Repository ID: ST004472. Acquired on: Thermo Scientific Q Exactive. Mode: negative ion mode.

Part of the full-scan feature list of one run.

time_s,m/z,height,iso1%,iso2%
698,237.950,3.8e4,-,-
700,201.049,8.2e4,-,-
700,286.912,6.3e4,-,-
700,192.911,4.4e4,-,-
701,195.905,1.2e5,17,-
701,139.999,4.5e4,-,-
701,127.001,3.9e4,-,-
702,154.947,2.8e5,-,-
702,165.019,2.4e5,-,-
702,236.953,2.2e5,-,-
702,196.994,2.0e5,-,-
702,181.009,1.6e5,-,-
702,313.931,1.2e5,-,-
702,188.905,7.4e4,-,-
702,173.957,5.2e4,-,-
702,240.964,4.6e4,-,-
702,171.957,4.5e4,-,-
702,101.981,4.0e4,-,-
704,99.006,3.0e5,-,-
704,278.000,2.8e5,-,-
704,187.097,1.0e5,-,-
704,272.883,8.3e4,-,-
704,193.910,5.5e4,-,-
704,123.946,5.2e4,-,-
705,256.995,8.2e4,-,-
705,204.970,7.8e4,-,-
707,320.047,7.0e4,-,-
707,246.981,5.0e4,-,-
708,348.139,3.0e5,10,-
708,116.972,1.3e5,-,-
708,347.140,9.8e4,-,-
710,312.988,1.4e5,-,-
710,248.195,9.5e4,-,-
710,326.049,3.8e4,-,-
711,285.001,2.5e5,9,-
711,221.157,2.1e5,-,-
711,283.141,8.0e4,-,-
711,223.155,6.8e4,-,-
711,115.939,4.7e4,-,-
713,74.999,2.6e5,-,-
713,116.032,1.5e5,-,-
713,289.050,1.1e5,-,-
713,145.030,9.4e4,-,-
713,207.058,7.9e4,-,-
713,240.155,5.1e4,-,-
713,158.033,4.4e4,-,-
713,381.009,4.1e4,-,-
713,331.097,4.1e4,-,-
713,123.858,4.1e4,-,-
714,92.006,3.7e5,-,-
714,185.154,3.1e5,-,-
714,160.089,9.4e4,-,-
714,233.154,8.4e4,-,-
714,267.000,4.9e4,-,-
714,197.093,4.1e4,-,-
714,221.015,4.0e4,-,-
714,469.224,3.9e4,-,-
715,470.227,2.9e5,-,-
715,158.939,1.5e5,-,-
715,205.051,1.4e5,-,-
715,261.083,5.7e4,-,-
715,221.800,5.0e4,-,-
715,534.222,4.3e4,-,-
715,425.068,3.8e4,-,-
717,196.061,3.1e5,-,-
717,94.038,2.3e5,-,-
717,222.944,1.6e5,-,-
717,382.145,1.1e5,-,-
717,185.046,1.0e5,-,-
717,407.136,7.1e4,-,-
717,91.003,6.6e4,-,-
717,72.009,5.3e4,-,-
717,92.026,4.8e4,-,-
717,219.945,4.7e4,-,-
717,200.087,4.7e4,-,-
718,225.054,1.9e5,-,-
718,277.087,1.5e5,-,-
718,203.868,1.4e5,-,-
718,232.013,1.1e5,-,-
718,215.032,9.1e4,-,-
718,128.004,5.1e4,-,-
720,118.082,3.9e5,-,-
720,156.027,1.9e5,-,-
720,184.152,1.9e5,-,-
720,334.127,1.8e5,-,-
720,401.115,1.6e5,-,-
720,365.146,1.4e5,-,-
720,350.155,1.2e5,-,-
720,402.107,1.2e5,-,-
720,249.068,1.0e5,-,-
720,301.151,9.0e4,-,-
720,475.133,9.0e4,-,-
720,92.027,7.9e4,-,-
720,281.037,7.7e4,-,-
720,397.156,7.3e4,-,-
720,185.118,6.0e4,-,-
720,326.097,5.6e4,-,-
720,267.066,5.3e4,-,-
720,116.035,5.1e4,-,-
721,91.058,2.4e5,-,-
721,212.834,2.1e5,-,-
721,261.092,1.6e5,-,-
721,149.046,8.7e4,-,-
721,402.161,8.4e4,-,-
721,249.075,6.8e4,-,-
721,265.002,6.8e4,-,-
721,403.086,6.0e4,-,-
721,161.045,5.6e4,-,-
721,143.011,5.5e4,-,-
722,143.023,3.7e5,-,-
722,219.009,3.5e5,-,-
722,214.833,2.3e5,-,-
722,105.072,2.0e5,-,-
722,149.113,1.6e5,-,-
722,185.049,9.6e4,-,-
722,73.996,7.9e4,-,-
722,251.097,7.2e4,-,-
722,245.140,7.1e4,-,-
722,258.073,6.2e4,-,-
724,77.015,2.8e5,-,-
724,120.045,2.1e5,-,-
724,281.107,2.1e5,-,-
724,88.039,1.8e5,-,-
724,247.945,1.3e5,-,-
724,174.037,1.1e5,-,-
724,136.001,1.0e5,-,-
724,90.028,9.3e4,-,-
724,287.090,7.4e4,-,-
724,210.076,6.0e4,-,-
724,305.023,5.9e4,-,-
725,120.057,3.9e5,-,-
725,369.153,3.8e5,-,-
725,117.033,3.6e5,-,-
725,166.997,3.5e5,-,-
725,243.090,3.3e5,-,-
725,105.004,2.9e5,-,-
725,370.933,2.6e5,-,-
725,148.996,2.5e5,-,-
725,327.088,2.5e5,-,-
725,183.994,2.4e5,-,-
725,367.153,1.7e5,-,-
725,564.232,1.6e5,-,-
725,278.117,1.5e5,-,-
725,201.071,1.4e5,-,-
725,307.113,1.4e5,-,-
725,222.057,1.4e5,-,-
725,214.072,1.2e5,-,-
725,136.001,1.1e5,-,-
725,378.912,1.0e5,-,-
725,91.003,8.0e4,-,-
725,308.128,7.0e4,-,-
725,154.002,6.9e4,-,-
726,166.996,3.7e5,-,-
726,186.077,3.4e5,-,-
726,267.079,3.0e5,-,-
726,343.065,2.2e5,-,-
726,370.929,2.1e5,-,-
726,316.170,2.0e5,-,-
726,99.027,1.7e5,-,-
726,93.038,1.0e5,-,-
726,243.972,8.3e4,-,-
726,154.001,7.0e4,-,-
726,170.082,7.0e4,-,-
728,232.076,2.2e5,-,-
728,229.066,1.7e5,-,-
728,151.059,1.6e5,-,-
728,130.041,1.6e5,-,-
728,113.024,1.2e5,-,-
728,275.108,1.1e5,-,-
728,156.066,1.0e5,-,-
728,147.048,9.4e4,-,-
728,246.065,7.3e4,-,-
728,372.159,5.4e4,-,-
728,71.032,3.8e4,-,-
729,102.046,4.3e5,-,-
729,179.056,3.6e5,-,-
729,104.062,2.8e5,-,-
729,371.387,2.6e5,-,-
729,413.115,2.3e5,-,-
729,86.051,2.3e5,-,-
729,121.032,2.0e5,-,-
729,453.162,1.4e5,-,-
729,230.078,1.3e5,-,-
729,239.077,1.3e5,-,-
729,152.055,1.2e5,-,-
729,165.059,1.2e5,-,-
729,379.380,1.1e5,-,-
729,138.056,9.3e4,-,-
729,365.139,8.9e4,-,-
729,116.025,7.9e4,-,-
729,138.067,7.7e4,-,-
729,433.159,7.7e4,-,-
729,395.105,7.1e4,-,-
729,270.092,6.5e4,-,-
729,283.053,6.3e4,-,-
731,479.259,3.4e5,22,-
731,219.009,3.1e5,-,-
731,227.086,2.8e5,-,-
731,89.015,2.1e5,-,-
731,564.224,2.1e5,-,-
731,228.082,1.8e5,-,-
731,430.177,1.7e5,-,-
731,107.042,1.5e5,-,-
731,76.028,1.4e5,-,-
731,205.867,1.4e5,-,-
731,116.034,1.0e5,-,-
731,159.077,9.2e4,-,-
731,155.027,6.8e4,-,-
732,183.060,2.3e5,-,-
732,164.071,2.0e5,-,-
732,219.046,1.8e5,-,-
732,152.046,1.6e5,-,-
732,317.117,1.4e5,-,-
732,243.081,1.3e5,-,-
732,88.004,9.3e4,-,-
732,182.066,8.6e4,-,-
732,163.040,8.2e4,-,-
732,103.031,6.8e4,-,-
732,380.146,6.5e4,-,-
732,89.016,4.5e4,-,-
732,121.041,4.4e4,-,-
733,377.138,1.6e5,-,-
733,211.072,1.5e5,-,-
733,134.036,1.0e5,-,-
733,199.055,9.5e4,-,-
733,71.013,8.1e4,-,-
733,223.798,5.4e4,-,-
735,212.068,2.4e5,-,-
735,343.074,9.2e4,-,-
735,137.027,8.3e4,-,-
735,216.830,7.4e4,-,-
735,181.054,5.9e4,-,-
735,331.181,5.5e4,-,-
735,137.035,5.2e4,-,-
735,120.987,4.9e4,-,-
735,400.155,4.2e4,-,-
735,146.082,3.9e4,-,-
736,165.019,2.1e5,-,-
736,378.909,1.2e5,-,-
736,233.154,1.1e5,-,-
736,376.142,5.9e4,-,-
736,213.186,5.0e4,-,-
736,166.025,4.1e4,-,-
738,158.939,1.6e5,-,-
738,262.123,1.3e5,-,-
738,393.141,1.2e5,-,-
738,322.144,1.1e5,-,-
738,168.041,1.0e5,-,-
738,136.863,7.9e4,-,-
738,135.050,5.9e4,-,-
738,165.050,5.1e4,-,-
738,122.024,4.9e4,-,-
738,147.039,4.7e4,-,-
738,563.229,4.2e4,-,-
738,185.118,3.8e4,-,-
739,244.113,3.3e5,-,-
739,298.099,9.7e4,-,-
739,248.197,9.2e4,-,-
739,378.912,6.8e4,-,-
739,331.097,6.1e4,-,-
739,116.112,4.7e4,-,-
740,157.123,3.3e5,10,-
740,135.045,2.0e5,-,-
740,134.865,1.7e5,-,-
740,197.039,1.4e5,-,-
740,289.050,1.3e5,-,-
740,112.985,1.1e5,-,-
740,145.030,8.4e4,-,-
740,141.070,8.3e4,-,-
740,74.015,7.6e4,-,-
740,110.036,6.5e4,-,-
740,112.999,4.5e4,-,-
740,130.134,3.9e4,-,-
742,377.130,6.3e4,-,-
742,392.140,6.1e4,-,-
742,245.043,5.4e4,-,-
742,173.082,4.6e4,-,-
742,346.116,3.9e4,-,-
743,285.001,1.6e5,-,-
743,158.033,4.4e4,-,-
743,187.107,3.8e4,-,-
745,234.048,1.6e5,-,-
745,148.906,8.5e4,-,-
745,141.070,7.8e4,-,-
745,221.104,4.3e4,-,-
745,368.096,4.2e4,-,-
746,192.958,6.5e4,-,-
746,236.045,4.6e4,-,-
746,118.969,4.3e4,-,-
748,219.037,1.0e5,-,-
749,135.971,1.8e5,-,-
749,155.874,4.9e4,-,-
749,233.053,4.8e4,-,-
749,116.035,4.4e4,-,-
751,261.067,2.5e5,-,-
751,246.056,1.2e5,-,-
752,116.972,1.2e5,-,-
752,326.049,4.2e4,-,-
753,136.863,4.5e4,-,-
756,148.906,8.9e4,-,-
758,173.957,5.4e4,-,-
758,116.035,4.1e4,-,-
764,210.931,7.1e4,-,-
764,176.983,3.9e4,-,-
765,119.947,7.4e4,-,-
767,359.125,3.2e5,16,-
767,173.957,5.3e4,-,-
767,381.107,4.7e4,-,-
767,122.024,4.5e4,-,-
770,197.054,1.0e5,-,-
770,200.029,7.1e4,-,-
770,301.135,5.8e4,-,-
771,97.041,7.9e4,-,-
774,224.803,7.1e4,-,-
777,148.906,1.0e5,-,-
777,145.014,9.1e4,-,-
777,101.981,4.6e4,-,-
779,357.109,1.7e5,19,-
779,240.964,6.0e4,-,-
779,78.919,4.2e4,-,-
783,143.991,1.5e5,-,-
783,181.009,1.4e5,-,-
783,115.003,8.9e4,-,-
783,246.981,8.8e4,-,-
783,322.967,7.1e4,-,-
783,359.015,4.6e4,-,-
783,463.012,4.2e4,-,-
784,99.006,3.3e5,-,-
784,299.006,2.4e5,8,-
784,256.995,2.3e5,-,-
784,90.971,1.7e5,-,-
784,223.020,1.3e5,-,-
784,338.998,8.0e4,-,-
784,236.992,6.4e4,-,-
784,280.957,5.0e4,-,-
784,216.902,4.2e4,-,-
784,365.031,3.8e4,-,-
784,127.001,3.8e4,-,-
786,132.982,3.5e5,-,-
786,313.931,1.9e5,-,-
786,77.015,1.5e5,-,-
786,204.970,1.1e5,-,-
786,283.028,1.0e5,-,-
786,381.009,1.0e5,-,-
786,374.992,7.3e4,-,-
787,140.963,9.7e4,-,-
792,145.050,3.1e5,-,-
792,216.900,7.1e4,-,-
792,88.040,5.7e4,-,-
792,186.052,3.9e4,-,-
793,118.010,3.6e5,-,-
793,201.071,1.3e5,-,-
793,222.036,9.3e4,-,-
793,201.057,4.2e4,-,-
793,204.031,3.9e4,-,-
795,148.906,1.0e5,-,-
795,341.094,7.3e4,-,-
795,145.062,5.1e4,-,-
796,146.908,2.2e5,-,-
796,275.056,1.9e5,-,-
796,176.009,1.2e5,-,-
796,303.131,1.0e5,-,-
796,158.043,1.0e5,-,-
796,141.070,9.8e4,-,-
796,535.153,4.5e4,-,-
798,216.019,2.9e5,7,-
798,335.077,1.6e5,-,-
798,394.114,1.1e5,-,-
798,376.110,1.1e5,-,-
798,190.037,1.1e5,-,-
798,417.080,1.1e5,-,-
798,400.131,1.1e5,-,-
798,358.043,1.0e5,-,-
798,281.073,9.5e4,-,-
798,171.957,8.9e4,-,-
798,214.039,8.6e4,-,-
798,319.099,8.1e4,-,-
798,237.109,7.5e4,-,-
798,476.117,7.4e4,-,-
798,356.171,7.0e4,-,-
798,202.033,6.4e4,-,-
798,416.096,5.4e4,-,-
798,135.050,5.2e4,-,-
798,302.118,5.0e4,-,-
798,178.006,4.2e4,-,-
799,276.040,3.6e5,9,-
799,208.934,1.9e5,-,-
799,293.015,1.3e5,21,-
799,220.996,1.3e5,-,-
799,385.131,1.2e5,-,-
799,398.123,1.1e5,-,-
799,425.123,5.9e4,-,-
799,357.059,5.7e4,-,-
799,238.877,5.6e4,-,-
799,335.062,3.8e4,-,-
800,77.015,1.8e5,-,-
800,305.079,1.6e5,-,-
800,350.122,7.3e4,-,-
800,249.016,6.7e4,-,-
800,171.066,6.7e4,-,-
